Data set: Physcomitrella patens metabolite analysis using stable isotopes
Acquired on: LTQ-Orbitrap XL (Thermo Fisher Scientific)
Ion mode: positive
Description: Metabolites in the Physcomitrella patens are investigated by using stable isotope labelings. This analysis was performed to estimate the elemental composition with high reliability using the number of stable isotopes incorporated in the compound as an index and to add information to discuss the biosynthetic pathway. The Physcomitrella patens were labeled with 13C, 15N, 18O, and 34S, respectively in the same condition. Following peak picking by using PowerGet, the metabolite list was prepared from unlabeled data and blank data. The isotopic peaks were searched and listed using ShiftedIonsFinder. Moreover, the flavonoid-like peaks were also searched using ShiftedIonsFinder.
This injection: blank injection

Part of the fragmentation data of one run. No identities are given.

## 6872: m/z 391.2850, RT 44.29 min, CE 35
MZ = { 149.0566,167.0284,259.1535,259.8532,278.8401 };
rel_int = { 100,21,1,5,34 };

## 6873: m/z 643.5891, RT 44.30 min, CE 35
MZ = { 277.1072,325.3175,365.9783,377.3716,428.0349,445.9072,467.4483,513.7990,531.5718,532.3268,539.1102,555.0601,596.9410,607.1041,607.7344,610.9803,625.4556,626.5202 };
rel_int = { 11,14,18,16,32,28,21,11,14,11,17,23,17,11,15,14,100,22 };

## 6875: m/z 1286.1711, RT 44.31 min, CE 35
MZ = { 767.2396,1014.3760,1106.8950,1221.9753,1248.9042 };
rel_int = { 52,87,100,78,24 };

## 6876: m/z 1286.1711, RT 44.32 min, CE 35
MZ = { 1228.6091,1268.8380 };
rel_int = { 19,100 };

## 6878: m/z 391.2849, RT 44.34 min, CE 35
MZ = { 149.0907,167.1464,278.1797,278.9834 };
rel_int = { 100,19,3,30 };

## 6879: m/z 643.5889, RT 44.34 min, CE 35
MZ = { 195.1740,213.1333,281.7933,371.9380,377.8362,439.4221,453.1747,494.0488,532.5562,559.1888,576.4193,597.5589,600.2066,608.5759,611.1234,613.5263,625.3030,626.4308 };
rel_int = { 26,10,10,17,12,19,11,23,12,12,9,20,9,12,32,11,100,9 };

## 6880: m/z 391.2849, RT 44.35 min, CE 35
MZ = { 149.0308,150.1230,167.0409,168.1014,278.9654,279.8239,370.6758,371.2826,373.2165,374.3513 };
rel_int = { 100,9,26,3,36,6,4,6,3,2 };

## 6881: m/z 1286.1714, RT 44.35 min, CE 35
MZ = { 976.2869,1224.3766 };
rel_int = { 55,100 };

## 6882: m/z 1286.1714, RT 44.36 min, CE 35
MZ = { 1205.4564 };
rel_int = { 100 };

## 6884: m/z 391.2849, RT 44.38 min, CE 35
MZ = { 149.0811,167.0904,259.7567,278.3043,279.0259,370.3786 };
rel_int = { 100,22,5,3,31,3 };

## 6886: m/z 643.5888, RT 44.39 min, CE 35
MZ = { 283.3319,323.1110,331.1054,371.3348,390.0264,415.2238,420.9636,429.3242,435.4254,511.4495,531.2851,539.3057,552.9935,555.7974,585.6498,624.6529,625.4191,626.6418 };
rel_int = { 9,9,8,15,7,7,10,7,11,14,33,9,13,6,25,25,100,7 };

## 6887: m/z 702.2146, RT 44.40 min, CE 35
MZ = { 223.0125,251.0152,267.0708,281.2260,296.9977,341.0848,355.2080,370.9103,429.0983,444.8889,449.1158,589.4407,650.4589,654.9758,665.9991,666.7847,683.1969,683.9707 };
rel_int = { 9,10,17,18,13,15,46,46,100,72,5,31,5,5,26,57,25,13 };

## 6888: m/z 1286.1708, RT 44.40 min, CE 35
MZ = { 1268.5598 };
rel_int = { 100 };

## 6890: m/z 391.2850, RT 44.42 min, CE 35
MZ = { 149.0458,167.0943,259.1786,278.3040,278.9346,370.2552,370.8598 };
rel_int = { 100,22,2,4,29,1,1 };

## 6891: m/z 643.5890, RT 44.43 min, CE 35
MZ = { 251.3067,315.2261,337.3141,355.3651,370.9824,389.1324,457.0352,488.1877,500.8354,529.2114,531.4124,555.4694,569.5324,579.3279,608.6523,610.2946,625.3586,626.2824 };
rel_int = { 10,7,10,13,13,10,8,13,8,9,24,12,15,9,8,9,100,23 };

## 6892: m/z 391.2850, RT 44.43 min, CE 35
MZ = { 149.0687,150.1350,166.9780,168.1150,195.2452,259.1901,260.0497,278.2841,278.9514,279.9882,351.0801,370.8395,373.7301,379.0273,379.9501 };
rel_int = { 100,10,26,2,2,2,7,3,29,3,2,3,3,2,1 };

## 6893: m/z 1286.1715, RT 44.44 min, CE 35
MZ = { 1240.2578 };
rel_int = { 100 };

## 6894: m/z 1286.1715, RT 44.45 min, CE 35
MZ = { 523.1353,972.9851,976.0466,1108.1498 };
rel_int = { 24,90,90,100 };

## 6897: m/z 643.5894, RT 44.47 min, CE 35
MZ = { 293.3506,365.1958,371.0807,372.0427,375.3479,411.1981,483.6566,531.5345,533.4058,545.5660,555.3017,564.4927,580.3207,583.5119,607.2656,622.4015,625.3788,625.9810 };
rel_int = { 22,30,99,45,22,21,21,34,24,41,24,39,36,21,25,22,100,23 };

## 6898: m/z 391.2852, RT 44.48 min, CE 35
MZ = { 149.0941,150.1441,166.9890,168.1398,195.2145,278.2725,278.9766,280.0270,371.0457,374.3907 };
rel_int = { 100,9,20,3,2,5,34,5,7,1 };

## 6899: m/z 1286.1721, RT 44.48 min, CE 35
MZ = { 620.2342,730.1209 };
rel_int = { 59,100 };

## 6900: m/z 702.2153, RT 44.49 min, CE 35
MZ = { 207.1066,223.1751,250.9751,267.1065,281.0862,296.8607,341.0694,355.0073,371.0090,429.0591,431.3047,444.8705,518.8210,589.4960,665.7751,666.5599,683.4389,684.6453 };
rel_int = { 8,8,9,10,21,10,36,43,42,100,7,67,7,23,12,73,23,8 };

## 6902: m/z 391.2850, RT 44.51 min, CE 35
MZ = { 149.0511,167.0082,259.2046,260.0200,278.2204,278.9399,369.8503,370.9242 };
rel_int = { 100,24,1,6,4,30,4,2 };

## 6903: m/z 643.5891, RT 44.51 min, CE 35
MZ = { 268.1881,315.3369,392.9023,471.2557,485.2754,508.4595,531.3056,579.4319,599.1241,600.9354,601.7197,607.0359,608.1795,609.1087,611.2499,624.5508,625.5649,626.8871 };
rel_int = { 23,13,29,16,19,44,85,12,38,44,47,33,21,22,32,40,100,11 };

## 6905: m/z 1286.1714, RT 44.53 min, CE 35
MZ = { 658.6345,1085.3181,1268.0317 };
rel_int = { 100,78,52 };

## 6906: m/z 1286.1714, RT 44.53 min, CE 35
MZ = { 1033.3533 };
rel_int = { 100 };

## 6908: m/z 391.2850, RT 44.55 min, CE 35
MZ = { 149.0655,166.9590,260.1004,260.7083,278.2881,278.9335,369.7816,370.9340 };
rel_int = { 100,23,7,6,4,33,5,2 };

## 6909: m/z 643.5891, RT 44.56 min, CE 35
MZ = { 356.2433,372.0350,435.2081,454.9581,512.4344,515.3571,528.4516,531.8227,551.7808,558.6932,561.4400,581.5237,590.0008,606.8967,611.5081,613.2138,625.4524,626.4141 };
rel_int = { 10,44,9,13,14,16,14,17,13,11,11,13,10,9,12,23,100,12 };

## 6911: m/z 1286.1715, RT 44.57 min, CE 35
MZ = { 734.1342,896.3372,1124.2810,1268.6818 };
rel_int = { 72,75,100,97 };

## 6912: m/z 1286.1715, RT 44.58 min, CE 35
MZ = { 797.8621,1268.3456 };
rel_int = { 100,15 };

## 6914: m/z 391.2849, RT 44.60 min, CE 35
MZ = { 149.0683,167.0841,259.0876,260.3194,278.8694,369.6778 };
rel_int = { 100,21,1,12,34,3 };

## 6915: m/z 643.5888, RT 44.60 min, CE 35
MZ = { 217.9449,229.7437,371.9166,373.9133,397.7794,431.3677,442.7754,446.1191,464.5064,524.3884,531.4579,539.1840,544.2168,593.8426,595.6161,601.4838,625.5756,626.2462 };
rel_int = { 14,14,24,23,19,34,12,13,14,12,44,13,14,18,12,21,100,31 };

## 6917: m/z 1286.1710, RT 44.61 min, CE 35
MZ = { 867.5333,888.1222,915.3976,936.5632,946.3499,1125.2869,1242.4958,1267.2511,1267.9177,1283.3926 };
rel_int = { 32,69,5,18,25,28,100,65,26,50 };

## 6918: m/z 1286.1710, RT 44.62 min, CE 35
MZ = { 527.4418,1220.9932,1249.7947 };
rel_int = { 56,79,100 };

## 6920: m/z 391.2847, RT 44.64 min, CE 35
MZ = { 149.0745,167.0672,260.2438,278.9798 };
rel_int = { 100,23,14,29 };

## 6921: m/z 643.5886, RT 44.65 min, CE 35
MZ = { 284.9312,295.0803,298.1322,335.1599,371.6802,375.8585,409.2923,445.6872,450.0903,527.2525,531.3661,536.3771,545.3664,559.8541,585.7456,598.1514,625.5998,626.6852 };
rel_int = { 21,20,19,35,70,18,21,28,24,18,91,47,38,20,21,27,100,25 };

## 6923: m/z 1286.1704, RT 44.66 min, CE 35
MZ = { 956.3800,1214.3546,1267.9290 };
rel_int = { 81,60,100 };

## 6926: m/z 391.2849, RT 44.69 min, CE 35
MZ = { 149.1054,166.9810,259.1150,259.7673,278.8323 };
rel_int = { 100,22,2,3,33 };

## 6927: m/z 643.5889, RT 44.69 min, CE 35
MZ = { 238.9310,296.1096,308.0155,351.2615,356.1611,369.1957,412.9922,495.5873,496.8038,509.4529,513.2451,531.2597,583.2197,607.0801,609.8309,624.8502,625.5838,626.1983 };
rel_int = { 13,15,18,23,20,19,21,13,46,14,13,29,20,15,16,39,100,19 };

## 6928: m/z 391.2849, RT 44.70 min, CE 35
MZ = { 149.0518,150.1149,166.9754,168.0496,195.2188,278.1141,278.9248,279.9484,371.0858,371.9343 };
rel_int = { 100,9,25,1,1,1,36,7,10,1 };

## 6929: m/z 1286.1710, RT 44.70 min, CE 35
MZ = { 877.1150,1243.6973 };
rel_int = { 100,59 };

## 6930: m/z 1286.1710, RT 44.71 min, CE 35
MZ = { 943.1512,1063.5923,1095.8328,1104.4535 };
rel_int = { 41,14,63,100 };

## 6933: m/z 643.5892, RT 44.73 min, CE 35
MZ = { 319.3466,353.1999,356.2784,370.0653,372.2560,381.2327,411.2855,455.3449,497.2125,511.0219,545.0674,562.1127,583.7425,586.1619,590.5339,607.6855,624.8923,625.6475 };
rel_int = { 27,22,27,12,31,14,21,34,13,28,14,22,31,22,12,29,100,75 };

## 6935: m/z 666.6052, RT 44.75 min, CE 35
MZ = { 336.3463,360.2679,434.2914,457.2907,500.1964,575.6024,580.4061,592.4401,599.7621,610.3127,617.3979,624.8372,634.3387,635.3000,647.9047,648.6349,649.5406,658.1403 };
rel_int = { 11,13,12,19,24,12,12,29,32,42,13,25,28,21,100,42,13,12 };

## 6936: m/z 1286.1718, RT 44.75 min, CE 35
MZ = { 654.1882,1001.1953,1252.0530 };
rel_int = { 100,55,32 };

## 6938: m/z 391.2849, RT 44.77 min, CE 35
MZ = { 149.0737,167.0491,258.7531,278.8534,370.4395 };
rel_int = { 100,23,2,34,2 };

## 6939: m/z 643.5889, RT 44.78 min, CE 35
MZ = { 193.0709,281.1918,284.2465,308.9160,363.2588,391.2599,427.1115,513.3935,516.6795,531.3993,561.9272,563.4747,586.1026,607.3046,608.1130,625.3594,626.2635,627.5635 };
rel_int = { 10,28,25,12,15,12,13,19,11,48,13,32,22,10,12,100,19,9 };

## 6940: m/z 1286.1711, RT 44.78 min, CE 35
MZ = { 1038.7710,1251.1536,1269.0975 };
rel_int = { 24,48,100 };

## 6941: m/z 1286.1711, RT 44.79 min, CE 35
MZ = { 1227.0374,1268.0259 };
rel_int = { 100,30 };

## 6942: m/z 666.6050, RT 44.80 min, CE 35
MZ = { 360.1719,409.2253,413.3232,428.5197,451.1525,499.9991,523.2654,554.2633,609.3652,610.4200,620.3204,630.4050,634.1349,643.0932,645.8605,648.3263,649.4999,651.4953 };
rel_int = { 14,13,10,18,15,23,29,19,17,22,18,22,15,13,13,100,14,27 };

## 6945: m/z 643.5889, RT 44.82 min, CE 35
MZ = { 370.8609,372.1312,439.4235,440.0403,524.7559,531.4903,545.4586,562.3601,583.4566,587.3382,590.1996,593.4492,594.1572,606.9692,611.3669,625.2123,625.9102,635.0649 };
rel_int = { 12,14,8,8,5,23,26,14,6,7,9,15,5,15,6,100,29,6 };

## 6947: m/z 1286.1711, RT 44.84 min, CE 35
MZ = { 1251.7764 };
rel_int = { 100 };

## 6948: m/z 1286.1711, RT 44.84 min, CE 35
MZ = { 1223.6488 };
rel_int = { 100 };

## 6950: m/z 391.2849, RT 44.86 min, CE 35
MZ = { 137.0545,149.0354,166.9917,278.8747,369.7571,370.7810 };
rel_int = { 1,100,23,33,4,2 };

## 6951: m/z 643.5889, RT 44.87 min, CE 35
MZ = { 298.0419,341.0137,371.2693,451.4526,469.2017,473.2728,509.9554,530.3433,531.4922,585.4681,589.2696,599.8198,602.0835,606.8672,608.4253,611.3542,625.2827,626.2591 };
rel_int = { 24,8,21,31,9,12,17,8,16,18,12,17,12,22,9,24,100,38 };

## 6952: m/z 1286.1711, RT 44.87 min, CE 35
MZ = { 700.5820,792.7447 };
rel_int = { 29,100 };

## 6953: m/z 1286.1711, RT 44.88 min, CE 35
MZ = { 927.7437,961.6594,1244.4265 };
rel_int = { 25,100,60 };

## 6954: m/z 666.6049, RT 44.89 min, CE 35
MZ = { 310.7031,335.3221,395.0237,408.8908,411.4670,484.1382,523.4594,554.1880,576.5020,581.5728,606.0920,607.4782,620.4320,624.0143,630.9365,642.4782,648.0932,649.2004 };
rel_int = { 12,14,17,18,11,21,17,15,18,21,17,17,13,17,13,25,100,40 };

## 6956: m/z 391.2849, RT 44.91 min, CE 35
MZ = { 149.1051,167.0061,278.3262,278.9271 };
rel_int = { 100,23,4,31 };

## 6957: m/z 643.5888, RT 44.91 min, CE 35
MZ = { 306.9683,357.3104,389.4180,410.4915,411.2847,428.7990,465.0365,531.5126,538.3773,551.5729,559.3808,580.5074,587.5876,593.5272,594.2306,597.8267,614.6028,625.3864 };
rel_int = { 15,25,15,17,8,11,10,13,13,10,14,17,14,9,9,10,28,100 };
